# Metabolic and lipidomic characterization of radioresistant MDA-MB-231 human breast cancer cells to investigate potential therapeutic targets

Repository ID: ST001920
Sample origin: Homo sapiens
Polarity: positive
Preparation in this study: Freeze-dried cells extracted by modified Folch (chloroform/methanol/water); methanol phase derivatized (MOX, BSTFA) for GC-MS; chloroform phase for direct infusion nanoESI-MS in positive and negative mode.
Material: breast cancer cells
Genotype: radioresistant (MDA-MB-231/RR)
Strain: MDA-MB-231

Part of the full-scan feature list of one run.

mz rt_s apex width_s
734.7 70 2.9e4 6
797.5 70 2.1e4 1
724.3 70 2.0e4 1
746.5 70 3.6e4 4
762.6 70 3.1e4 8
759.8 70 3.0e4 2
595.5 70 2.9e4 3
805.6 70 2.9e4 1
782.5 70 2.7e4 3
809.5 70 2.5e4 12
813.6 70 2.2e4 5
986.6 70 2.2e4 4
608.5 71 3.7e4 2
832.8 71 3.5e4 7
611.6 71 3.2e4 3
816.4 71 3.6e4 3
774.6 71 3.2e4 9
607.5 71 2.8e4 6
1168.4 71 2.3e4 8
1041.4 71 2.2e4 5
830.9 71 2.6e4 3
793.3 71 2.3e4 2
772.9 71 2.2e4 4
640.0 71 2.2e4 8
592.9 71 4.0e4 4
1035.6 71 3.1e4 12
625.9 71 2.6e4 8
827.2 71 2.4e4 3
676.0 71 2.1e4 6
1015.1 71 2.1e4 1
792.5 71 2.1e4 3
720.4 71 4.2e4 5
1013.8 71 4.2e4 1
684.2 71 2.6e4 6
834.9 71 2.3e4 1
599.7 71 2.0e4 5
563.7 71 2.5e4 1
537.1 71 2.5e4 4
522.9 71 2.5e4 2
821.6 71 2.2e4 6
987.4 71 2.0e4 1
822.9 71 2.7e4 6
792.2 71 2.6e4 6
1037.2 71 2.4e4 3
687.8 71 2.3e4 1
1026.6 71 2.2e4 2
805.2 71 3.8e4 7
579.6 71 2.6e4 7
796.6 71 2.5e4 12
809.0 71 2.4e4 5
798.0 71 2.3e4 9
1037.8 71 2.2e4 4
617.0 71 2.1e4 12
814.9 72 4.2e4 5
721.4 72 3.3e4 4
592.0 72 3.1e4 6
790.9 72 2.8e4 9
718.5 72 2.5e4 3
720.3 72 3.7e4 1
624.9 72 3.5e4 8
985.9 72 2.6e4 4
607.0 72 2.8e4 4
504.6 72 2.7e4 5
671.3 72 2.7e4 4
772.8 72 2.7e4 11
590.9 72 2.3e4 9
773.3 72 2.1e4 5
1033.2 72 2.1e4 4
508.6 72 3.2e4 1
799.6 72 2.5e4 2
797.7 72 2.5e4 11
792.3 72 2.3e4 5
579.9 72 2.2e4 1
747.5 72 2.1e4 3
784.6 72 4.2e4 7
611.4 72 3.4e4 2
733.5 72 3.0e4 4
835.0 72 2.8e4 12
1036.2 72 2.8e4 3
565.1 72 2.4e4 9
639.4 72 2.1e4 3
790.0 72 3.7e4 3
816.4 72 3.4e4 6
835.5 72 2.5e4 2
811.0 72 2.0e4 4
614.1 72 2.0e4 5
585.1 72 3.5e4 10
985.4 72 3.1e4 7
1041.7 72 3.0e4 2
734.6 72 2.9e4 9
685.1 72 2.2e4 8
627.3 72 2.2e4 2
579.0 72 4.4e4 1
814.6 72 3.0e4 3
808.7 72 2.8e4 9
828.9 72 2.2e4 5
624.7 73 3.3e4 7
825.1 73 3.1e4 11
733.8 73 2.6e4 3
810.7 73 2.6e4 2
